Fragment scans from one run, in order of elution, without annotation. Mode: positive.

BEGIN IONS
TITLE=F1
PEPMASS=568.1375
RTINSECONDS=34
130.0481 12
131.0441 10
136.0397 6
160.0050 5
170.0236 7
177.0332 100
193.0623 6
211.0211 7
211.0676 7
231.0433 67
232.0485 9
235.0189 11
243.0449 33
245.0572 19
271.0236 6
288.0702 11
306.0756 10
318.0546 9
364.0632 5
421.0834 15
422.0883 9
475.0944 12
END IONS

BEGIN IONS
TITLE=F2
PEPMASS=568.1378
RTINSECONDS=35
130.0501 6
131.0465 6
136.0397 11
140.0158 5
142.0317 12
170.0283 9
177.0327 100
178.0366 10
215.0465 10
231.0440 75
235.0200 7
243.0430 42
245.0591 33
288.0666 9
306.0749 11
339.1027 5
346.0503 8
421.0840 22
422.0827 9
423.0845 6
475.0946 19
550.1271 13
END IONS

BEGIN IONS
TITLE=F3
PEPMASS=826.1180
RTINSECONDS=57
146.0632 1
188.0705 35
189.0736 3
203.0573 1
205.0978 11
206.1012 2
209.0813 1
227.0805 1
540.0073 2
622.0283 100
623.0314 11
624.0435 1
644.0129 2
END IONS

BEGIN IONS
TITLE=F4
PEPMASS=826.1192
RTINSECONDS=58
146.0603 3
188.0709 28
189.0736 3
203.0524 2
205.0986 12
206.1006 1
209.0768 2
249.0595 1
540.0205 1
622.0277 100
623.0312 18
624.0373 2
644.0090 1
END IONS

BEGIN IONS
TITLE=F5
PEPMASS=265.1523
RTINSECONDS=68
72.0820 3
89.0383 5
91.0541 2
105.0701 2
117.0340 18
118.0388 2
121.0712 2
124.1111 2
129.0206 2
135.0439 2
137.0594 25
138.0649 3
145.0286 100
146.0314 9
149.0602 24
163.0405 6
164.0410 2
166.0885 2
177.0549 88
178.0582 7
179.0661 3
250.1438 3
END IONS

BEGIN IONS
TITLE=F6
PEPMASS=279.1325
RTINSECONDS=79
72.0827 7
89.0362 5
117.0335 7
135.0434 22
137.0957 6
145.0281 11
163.0405 100
164.0440 11
173.0509 8
190.0502 5
191.0349 8
201.0483 14
END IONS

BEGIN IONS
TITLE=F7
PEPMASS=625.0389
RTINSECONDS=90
331.9543 2
393.9711 3
413.9785 2
415.9730 2
455.9883 2
475.9954 3
477.9907 4
540.0058 12
541.0092 2
558.0173 4
622.0289 100
623.0320 19
END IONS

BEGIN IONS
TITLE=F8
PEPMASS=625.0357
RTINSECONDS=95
331.9532 1
351.9613 1
393.9706 3
413.9760 2
415.9724 2
455.9881 2
475.9944 3
477.9890 4
540.0061 12
541.0086 2
558.0159 4
622.0287 100
623.0316 19
END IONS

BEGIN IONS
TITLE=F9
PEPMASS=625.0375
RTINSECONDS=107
331.9534 1
393.9710 3
413.9774 2
415.9732 2
455.9880 2
475.9939 2
477.9902 4
540.0069 11
541.0087 2
558.0173 4
622.0287 100
623.0318 19
END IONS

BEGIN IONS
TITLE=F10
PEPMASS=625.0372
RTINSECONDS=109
331.9544 1
351.9606 1
393.9711 3
413.9770 2
415.9740 2
455.9875 3
475.9940 3
477.9899 5
540.0061 12
541.0090 2
558.0167 4
622.0288 100
623.0311 19
END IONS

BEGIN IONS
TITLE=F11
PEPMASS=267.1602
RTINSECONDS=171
89.0379 2
91.0549 2
109.0653 2
117.0348 10
122.0703 2
123.0799 3
134.0379 3
145.0296 29
146.0331 5
149.0604 25
163.0397 17
177.0552 100
178.0574 13
179.0556 2
248.1308 2
END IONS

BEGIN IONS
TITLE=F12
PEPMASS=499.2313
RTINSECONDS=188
97.0270 2
109.0292 1
117.0331 2
127.0401 2
135.0430 4
136.0472 2
145.0301 5
145.0505 4
161.0245 3
163.0394 100
164.0431 11
187.0410 2
213.0769 2
231.0853 6
234.1125 5
249.0964 2
251.1399 5
252.1431 2
297.0763 11
298.0847 2
411.1516 3
499.2325 8
END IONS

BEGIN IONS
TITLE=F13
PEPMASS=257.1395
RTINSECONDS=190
72.0819 14
98.0613 17
133.0286 87
134.0352 31
135.0444 20
137.0600 51
139.0293 14
145.0280 35
147.0438 16
149.0592 40
150.0680 100
151.0744 14
153.0252 17
155.0432 19
161.0238 14
162.0310 14
163.0382 23
164.0473 18
173.0247 16
177.0547 72
221.0601 21
249.0562 18
END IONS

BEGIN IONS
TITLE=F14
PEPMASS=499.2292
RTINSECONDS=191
72.0815 7
120.0824 6
123.0773 6
127.0357 11
163.0394 100
164.0424 10
169.0659 5
231.0863 9
234.1141 9
287.0735 12
297.0821 5
347.1926 5
499.2245 8
END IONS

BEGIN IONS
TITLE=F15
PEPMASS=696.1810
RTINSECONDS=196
147.0444 28
148.0481 3
197.0426 1
215.0525 3
339.1079 4
343.0787 3
358.0808 2
361.0897 100
362.0931 12
395.0663 1
413.0771 1
569.1172 2
END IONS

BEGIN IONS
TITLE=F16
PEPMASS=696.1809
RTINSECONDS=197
147.0444 18
148.0475 3
169.0261 1
179.0310 1
197.0423 1
215.0536 3
339.1078 3
343.0804 2
361.0901 100
362.0933 13
END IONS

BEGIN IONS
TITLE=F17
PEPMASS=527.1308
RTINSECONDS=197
119.0492 6
147.0443 100
148.0486 9
149.0518 2
203.0009 5
204.0047 2
213.0096 4
221.0156 3
231.0203 5
249.0267 4
257.0363 4
307.0531 2
359.0516 5
361.0477 3
361.0904 5
377.0578 6
383.0804 2
395.0676 11
396.0665 2
413.0778 13
414.0914 4
423.0794 3
END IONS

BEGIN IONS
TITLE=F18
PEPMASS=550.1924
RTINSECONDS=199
147.0456 24
202.1233 13
211.0919 12
219.1491 20
278.1057 18
302.1127 12
331.0768 13
336.1406 11
344.1125 15
361.0855 37
362.1260 46
367.1408 15
380.1353 38
385.1504 100
386.1499 31
398.1491 14
514.1752 23
515.1633 18
532.1800 51
533.1854 27
547.2041 26
548.2009 15
END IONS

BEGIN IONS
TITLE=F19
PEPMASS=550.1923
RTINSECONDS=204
185.0423 3
223.0942 100
224.0979 16
225.1011 1
248.0895 1
344.1183 1
362.1262 2
380.1337 3
385.1471 81
386.1505 27
387.1531 4
454.1506 1
496.1581 1
532.1800 5
533.1873 1
547.1988 23
548.2034 11
END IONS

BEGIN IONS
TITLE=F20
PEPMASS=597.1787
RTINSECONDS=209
121.0285 37
163.0392 16
213.0177 46
214.0209 10
217.0506 6
219.0333 6
231.0290 100
232.0332 17
257.0443 6
281.0732 6
285.0403 10
285.0752 6
305.0649 14
323.0775 6
329.0627 6
371.0772 8
379.0818 6
389.0864 13
407.0958 13
408.1018 6
409.0979 7
425.1078 9
END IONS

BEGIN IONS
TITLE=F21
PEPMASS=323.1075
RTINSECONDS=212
72.0817 7
137.0078 3
163.0389 4
178.9806 25
206.9742 41
207.0114 100
207.9803 4
208.0141 11
208.9704 6
209.0101 6
223.9995 13
224.0346 4
235.0065 58
236.0080 5
237.0071 5
252.0335 4
265.1061 5
278.0478 12
278.0826 4
306.0787 14
307.0857 5
323.1113 4
END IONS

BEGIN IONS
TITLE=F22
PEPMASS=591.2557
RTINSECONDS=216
131.0504 15
137.0597 24
149.0616 12
150.0677 15
161.0593 17
162.0685 71
163.0754 62
164.0807 10
179.0713 11
180.0791 12
187.0397 12
291.0674 43
292.0698 10
311.0918 58
323.0909 100
324.0944 16
325.1011 10
341.1025 73
342.1057 13
421.0937 14
439.1053 18
591.2560 38
END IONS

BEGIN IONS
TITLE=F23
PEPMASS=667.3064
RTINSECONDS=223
115.0865 17
123.0797 14
127.0378 10
209.0602 53
210.0637 12
227.0712 100
228.0748 28
241.0849 15
267.1384 12
295.1333 52
296.1359 15
313.1443 53
314.1451 13
315.1682 14
383.2318 18
384.2178 13
401.2431 85
402.2533 24
419.2545 63
420.2627 15
622.0217 14
667.3062 86
END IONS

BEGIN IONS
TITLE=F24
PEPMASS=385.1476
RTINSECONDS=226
120.0805 2
126.9690 1
161.0983 1
163.0380 1
185.0411 2
223.0941 100
224.0969 12
225.1001 1
287.0558 1
385.1478 14
END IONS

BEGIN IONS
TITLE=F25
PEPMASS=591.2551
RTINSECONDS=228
137.0597 11
147.0450 7
149.0605 15
150.0671 15
161.0590 24
162.0686 68
163.0388 7
163.0746 9
179.0695 11
180.0769 8
187.0393 13
217.0498 9
291.0665 19
293.0794 8
311.0916 32
312.0977 9
323.0913 47
324.0949 10
341.1020 100
342.1053 28
429.2003 8
591.2569 23
END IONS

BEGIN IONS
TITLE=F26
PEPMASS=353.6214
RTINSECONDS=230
84.0816 12
120.0818 4
139.0769 2
144.1032 2
153.0185 4
223.0942 2
287.0556 100
288.0616 20
288.1500 4
289.0636 4
END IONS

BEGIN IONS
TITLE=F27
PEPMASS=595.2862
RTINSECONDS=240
109.1008 3
127.0389 4
135.0464 3
137.0968 16
145.0344 2
155.1056 3
163.0390 100
164.0444 9
165.0923 35
166.0980 4
177.0534 2
183.1026 5
234.1140 7
251.1399 18
252.1436 2
287.0563 7
327.1436 8
415.2361 2
442.2457 1
489.1740 2
517.2226 2
595.2871 25
END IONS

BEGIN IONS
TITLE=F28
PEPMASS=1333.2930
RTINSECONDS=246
287.0558 83
288.0594 13
289.0608 2
535.1094 11
536.1115 3
581.1511 2
667.1509 100
668.1547 33
669.1561 8
670.1606 1
END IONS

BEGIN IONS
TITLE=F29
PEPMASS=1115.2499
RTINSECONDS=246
287.0555 100
288.0597 15
289.0609 2
535.1077 11
536.1129 3
581.1487 2
667.1505 64
668.1541 21
669.1559 5
670.1567 1
END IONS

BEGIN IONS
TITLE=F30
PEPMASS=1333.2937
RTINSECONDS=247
287.0563 91
288.0584 15
289.0634 2
535.1088 12
536.1118 3
581.1505 3
667.1512 100
668.1542 32
669.1554 9
670.1609 2
END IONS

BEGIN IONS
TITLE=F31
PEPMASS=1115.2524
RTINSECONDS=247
133.0511 1
287.0559 100
288.0590 15
289.0600 3
535.1072 11
536.1079 3
581.1484 2
667.1515 57
668.1552 17
669.1548 4
END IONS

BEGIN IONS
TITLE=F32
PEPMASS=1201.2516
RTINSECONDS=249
129.0567 5
169.1325 3
287.0552 100
287.2356 3
288.0598 11
289.0610 4
293.1160 3
355.1732 4
517.2272 4
535.1093 36
536.1108 9
537.1080 3
667.1512 63
668.1539 21
669.1558 6
END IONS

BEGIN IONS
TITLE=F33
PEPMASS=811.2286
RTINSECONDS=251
115.0758 17
127.0390 3
129.0529 4
187.1036 4
197.1338 3
303.0497 100
304.0553 11
305.0575 3
305.1261 3
345.1168 3
346.1165 3
465.1088 4
487.2111 3
595.0191 3
665.1683 7
END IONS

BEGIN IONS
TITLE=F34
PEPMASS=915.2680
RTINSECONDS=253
127.0376 4
250.1319 28
251.1370 11
369.1884 5
421.0915 23
422.0907 5
487.2047 8
517.2297 7
518.1464 7
519.1580 6
535.1703 100
536.1762 36
537.1790 10
595.2386 5
739.3433 4
747.1888 4
783.2175 10
784.2365 6
915.2681 46
END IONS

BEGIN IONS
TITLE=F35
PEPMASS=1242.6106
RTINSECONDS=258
145.0495 5
145.1056 6
285.2239 6
287.0563 6
355.1717 29
356.1732 12
450.2000 22
451.2064 14
463.1595 8
466.1918 15
468.2095 100
469.2107 27
601.2599 6
614.2607 8
673.1479 6
677.1687 7
754.4341 7
1224.5854 16
1225.6067 9
1240.6006 73
1242.6157 74
END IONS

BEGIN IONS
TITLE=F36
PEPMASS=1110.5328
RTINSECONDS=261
84.0818 5
144.1009 2
167.1428 2
175.1492 5
253.1978 2
283.2059 3
301.0706 3
311.0808 5
333.0607 8
334.0609 2
441.1854 2
445.2632 2
450.1971 13
451.1975 4
466.1830 6
468.2069 60
469.2093 14
470.2171 3
587.0927 2
595.2476 3
786.4297 2
1110.5321 100
END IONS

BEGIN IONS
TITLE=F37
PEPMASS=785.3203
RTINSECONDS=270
185.0423 6
243.0482 7
245.0631 13
287.0363 27
289.0540 69
290.0578 9
301.0919 5
357.2048 14
358.2108 4
359.2217 10
375.2144 12
468.2116 6
519.2537 9
521.2678 7
579.2749 9
580.2822 4
623.2684 100
624.2711 26
625.2742 8
741.3297 7
783.3044 4
785.3192 76
END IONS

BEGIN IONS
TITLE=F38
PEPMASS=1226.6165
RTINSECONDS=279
84.0812 3
85.0291 1
129.0553 3
144.1026 3
145.0501 1
147.0658 2
215.1802 1
271.2426 1
306.1561 3
450.1982 9
451.2006 2
466.1926 7
467.1960 1
468.2088 67
469.2122 14
470.2135 3
614.2661 2
738.4438 1
756.4525 2
1064.5630 1
1080.5586 2
1226.6166 100
END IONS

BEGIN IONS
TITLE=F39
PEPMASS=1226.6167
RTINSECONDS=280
84.0815 6
85.0290 3
129.0551 4
144.1027 4
145.0502 2
147.0654 4
215.1799 1
271.2426 2
306.1558 5
450.1981 14
451.2015 3
466.1935 10
467.1961 2
468.2088 96
469.2119 20
470.2142 4
614.2667 3
756.4550 3
757.4551 1
1064.5640 2
1080.5596 2
1226.6169 100
END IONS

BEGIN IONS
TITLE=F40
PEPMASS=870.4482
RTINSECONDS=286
96.0813 3
121.1021 2
124.1127 69
125.1156 7
127.0396 3
145.0498 2
189.1644 1
205.0718 2
231.0513 2
238.1449 6
239.1495 2
374.2701 3
424.3218 4
442.3326 100
443.3361 31
444.3457 12
445.3511 3
460.3433 25
461.3467 8
462.3499 1
826.4586 2
870.4485 90
END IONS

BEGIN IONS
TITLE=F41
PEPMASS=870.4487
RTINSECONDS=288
96.0815 3
121.1016 2
124.1126 75
125.1163 7
127.0391 3
140.1076 2
145.0503 2
189.1646 2
205.0712 2
231.0506 2
238.1446 7
239.1500 2
374.2702 3
424.3215 4
442.3326 100
443.3359 32
444.3459 12
445.3509 3
460.3430 26
461.3474 7
826.4586 2
870.4482 100
END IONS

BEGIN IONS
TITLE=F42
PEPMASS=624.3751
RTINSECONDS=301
84.0813 2
121.1018 1
144.1024 2
304.1402 3
306.1553 9
307.1586 1
331.9548 1
351.9619 1
393.9710 3
413.9768 2
415.9747 2
455.9883 2
475.9944 3
477.9907 5
540.0070 12
541.0098 2
558.0179 4
622.0296 100
624.3745 7
END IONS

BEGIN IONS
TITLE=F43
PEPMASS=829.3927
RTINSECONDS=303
120.0814 3
137.0718 2
146.0605 6
222.1595 2
250.1558 100
251.1595 16
293.1299 8
309.1249 2
310.1917 10
311.1962 2
312.2079 3
338.1879 16
339.1899 3
355.1292 2
356.1975 14
357.2014 3
474.2036 8
475.2071 2
723.3507 7
724.3539 3
811.3799 2
829.3915 35
END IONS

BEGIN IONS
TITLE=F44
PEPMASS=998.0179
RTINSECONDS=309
84.0819 12
107.0862 2
119.0860 3
129.0566 3
135.1175 3
144.1021 12
145.1049 3
161.1323 3
189.1664 3
249.0616 3
271.2436 4
306.1553 10
307.1621 3
450.1977 20
451.1991 3
466.1940 12
467.1940 2
468.2081 100
469.2132 23
470.2141 4
756.4517 3
998.0171 63
END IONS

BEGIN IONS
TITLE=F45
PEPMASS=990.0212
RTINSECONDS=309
84.0819 21
129.0538 7
144.1021 24
145.0524 4
145.1046 4
147.1183 3
161.1332 3
271.2413 3
288.1444 5
306.1550 13
307.1589 4
450.1979 19
451.1053 3
451.2014 5
466.1945 14
468.2087 100
469.2143 21
470.2202 6
511.2493 8
756.4517 3
908.9961 3
990.0198 70
END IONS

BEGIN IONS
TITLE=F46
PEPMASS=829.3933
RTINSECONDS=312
120.0803 6
137.0712 7
146.0600 7
222.1589 4
250.1556 100
251.1592 18
265.1342 3
282.1125 4
293.1297 8
309.1227 4
310.1911 11
312.2093 13
338.1881 23
339.1880 5
356.1975 15
357.2017 4
429.1805 7
474.2039 7
723.3512 12
724.3537 6
811.3729 3
829.3915 66
END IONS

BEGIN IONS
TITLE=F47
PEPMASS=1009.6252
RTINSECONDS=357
107.0860 12
111.0448 11
119.0852 12
121.1018 13
135.1175 9
145.1018 12
147.1167 12
149.1333 16
159.1174 13
161.1343 10
163.1483 12
173.1338 8
189.1641 10
229.1964 10
283.2064 9
285.2252 10
395.2576 9
413.2739 12
414.2702 9
431.2777 16
1007.6066 9
1009.6269 100
END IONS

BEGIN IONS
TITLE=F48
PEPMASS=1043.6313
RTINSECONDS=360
107.0860 48
109.1020 54
129.0544 47
147.1177 50
149.1330 53
159.1176 62
161.1330 68
173.1333 51
175.1490 53
187.1488 66
189.1645 90
201.1651 46
203.1808 58
255.2122 49
269.2259 51
271.2422 65
283.2072 65
411.2537 48
429.2648 100
447.2760 66
699.5011 54
717.5120 51
END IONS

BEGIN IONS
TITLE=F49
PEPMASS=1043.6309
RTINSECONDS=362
107.0855 44
109.1020 55
119.0863 65
121.1016 67
129.0548 58
133.1018 49
145.1025 59
147.1170 63
149.1332 78
159.1183 100
161.1326 75
173.1335 60
175.1492 52
187.1483 56
189.1645 85
201.1642 59
255.2120 47
269.2265 73
271.2427 56
283.2065 63
429.2659 74
447.2733 53
END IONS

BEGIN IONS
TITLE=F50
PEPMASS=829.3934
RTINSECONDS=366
118.0667 7
120.0817 15
146.0606 100
147.0632 10
217.1329 6
265.1346 12
270.1139 11
291.1138 83
292.1183 14
293.1296 22
294.1338 5
309.1242 22
310.1278 5
355.1304 19
356.1318 7
417.1796 7
429.1780 8
474.2040 15
475.2029 7
500.1819 17
619.2584 33
620.2562 18
END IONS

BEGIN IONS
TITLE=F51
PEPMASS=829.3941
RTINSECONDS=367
118.0666 9
120.0816 14
137.0575 8
146.0605 100
147.0624 15
197.0801 11
209.0778 11
211.1445 9
217.1326 8
265.1362 15
291.1149 62
292.1194 10
293.1295 20
309.1250 25
355.1313 27
417.1830 7
429.1819 9
474.2030 19
500.1876 10
619.2560 24
620.2574 9
829.3966 11
END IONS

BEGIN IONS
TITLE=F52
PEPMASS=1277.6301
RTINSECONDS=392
253.1049 5
430.2690 4
493.2410 4
1011.5613 17
1012.5681 10
1013.5880 11
1014.5927 5
1131.6125 5
1132.5571 4
1233.6312 10
1277.6293 100
END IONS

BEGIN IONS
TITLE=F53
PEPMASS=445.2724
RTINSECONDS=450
97.0671 14
98.9834 25
109.0650 5
115.0749 7
121.0615 5
123.0811 5
137.0603 7
139.0765 8
145.0475 5
155.0108 100
157.0168 8
165.0545 6
179.0658 6
183.0423 54
184.0478 5
193.0851 11
197.0753 7
209.0781 5
211.0957 5
237.1120 8
238.0806 5
443.2310 6
END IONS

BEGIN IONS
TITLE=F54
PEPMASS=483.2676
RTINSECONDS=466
121.0639 7
123.0423 31
123.0819 13
137.0582 11
139.0051 7
148.9964 9
163.0769 10
163.1110 7
165.0562 7
179.0679 14
181.0862 11
191.1069 8
197.0781 13
209.0811 12
209.1175 7
237.1088 20
265.1082 9
277.1430 10
279.1248 9
295.1546 7
319.2253 41
483.2728 100
END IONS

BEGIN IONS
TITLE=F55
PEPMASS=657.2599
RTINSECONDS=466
123.0408 6
197.0789 3
209.0770 4
211.0956 2
237.1103 4
253.1049 2
353.1606 3
441.1864 3
468.1816 3
496.1800 5
497.1754 2
569.2410 32
570.2420 11
571.2405 8
597.2351 100
598.2377 39
599.2357 20
600.2346 3
602.2706 2
629.2557 9
630.2539 6
657.2599 18
END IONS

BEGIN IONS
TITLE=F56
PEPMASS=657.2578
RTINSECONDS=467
123.0441 5
137.0563 5
195.0988 4
197.0794 7
237.1148 4
311.1453 4
357.1550 4
441.1945 4
468.1769 4
469.1836 4
496.1727 3
497.1781 4
569.2401 31
570.2442 16
571.2387 9
597.2359 100
598.2372 51
599.2388 18
600.2495 7
629.2615 6
630.2670 3
657.2579 17
END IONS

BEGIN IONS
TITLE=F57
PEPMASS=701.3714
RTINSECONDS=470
97.0621 7
123.0415 17
137.0588 21
179.0691 11
193.0843 8
197.0792 14
209.0801 16
223.0953 9
237.1120 10
249.1070 7
255.1201 6
267.1208 10
285.1277 7
307.1553 8
329.1587 10
341.1591 11
353.1611 9
357.1504 11
383.1677 7
397.1889 8
415.1978 7
701.3707 100
END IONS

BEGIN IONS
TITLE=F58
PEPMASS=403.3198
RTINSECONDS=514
99.0808 5
105.0701 6
111.0804 6
113.0611 9
123.0428 17
123.0804 9
133.1031 9
137.0597 7
139.0725 6
155.0697 6
161.0957 8
171.1393 10
179.0701 8
183.0649 7
195.0997 7
197.0792 19
253.1039 8
255.1239 9
275.1583 6
329.1599 7
401.3060 12
403.3198 100
END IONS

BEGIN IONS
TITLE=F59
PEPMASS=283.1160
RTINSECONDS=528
93.0686 37
97.0637 100
109.0656 96
109.0998 47
123.0813 66
131.0893 43
137.0581 38
137.0964 63
151.1406 33
163.1121 50
179.1044 41
181.0846 32
209.0793 35
223.0949 36
281.0983 46
END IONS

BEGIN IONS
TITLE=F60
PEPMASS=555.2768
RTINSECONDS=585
109.1005 16
123.0427 100
125.0224 13
139.0755 18
165.0531 17
181.0841 25
193.0829 21
195.1011 36
197.0785 29
209.0807 19
223.0965 17
235.1313 14
237.1094 57
251.1229 38
253.1431 15
265.1387 18
283.1175 17
293.1380 31
295.1140 35
295.1505 27
309.1631 14
311.1462 31
END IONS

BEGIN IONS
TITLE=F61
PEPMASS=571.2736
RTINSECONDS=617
123.0423 100
137.0580 57
179.1065 28
181.0838 49
193.0831 33
197.0795 53
209.0809 41
211.0951 31
235.1304 25
237.1090 58
251.1290 41
253.1060 27
255.1198 28
267.1220 35
279.1187 25
295.1172 27
295.1531 27
311.1471 52
323.1468 28
325.1651 28
329.1584 41
569.2927 25
END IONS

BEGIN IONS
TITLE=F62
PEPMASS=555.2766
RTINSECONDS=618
121.0624 41
123.0420 100
123.0798 37
137.0576 58
181.0844 62
193.0855 58
195.0990 65
197.0800 56
209.0796 63
221.1138 45
223.0939 52
235.1295 38
237.1104 97
251.1244 44
253.1033 37
267.1195 39
295.1529 51
297.1285 38
309.1328 30
311.1441 37
553.2898 38
555.2776 35
END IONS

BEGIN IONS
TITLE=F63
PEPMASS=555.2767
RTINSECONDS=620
123.0420 100
123.0824 26
137.0579 41
179.0670 27
181.0854 53
193.0828 34
195.0998 39
197.0802 29
207.1013 25
209.0785 33
237.1109 74
251.1253 34
253.1046 39
283.1136 27
293.1357 36
295.1151 40
295.1524 32
307.1529 26
309.1673 36
311.1496 42
323.1455 31
553.2883 27
END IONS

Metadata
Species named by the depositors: Homo sapiens
Acquired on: maXis
Run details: material: green.pepper; method: C18 RP-UHPLC, positive polarity, Bruker maXis Impact; extract: ethanol
Project: CIAO C18-LC-MS/MS Positive Polarity
Repository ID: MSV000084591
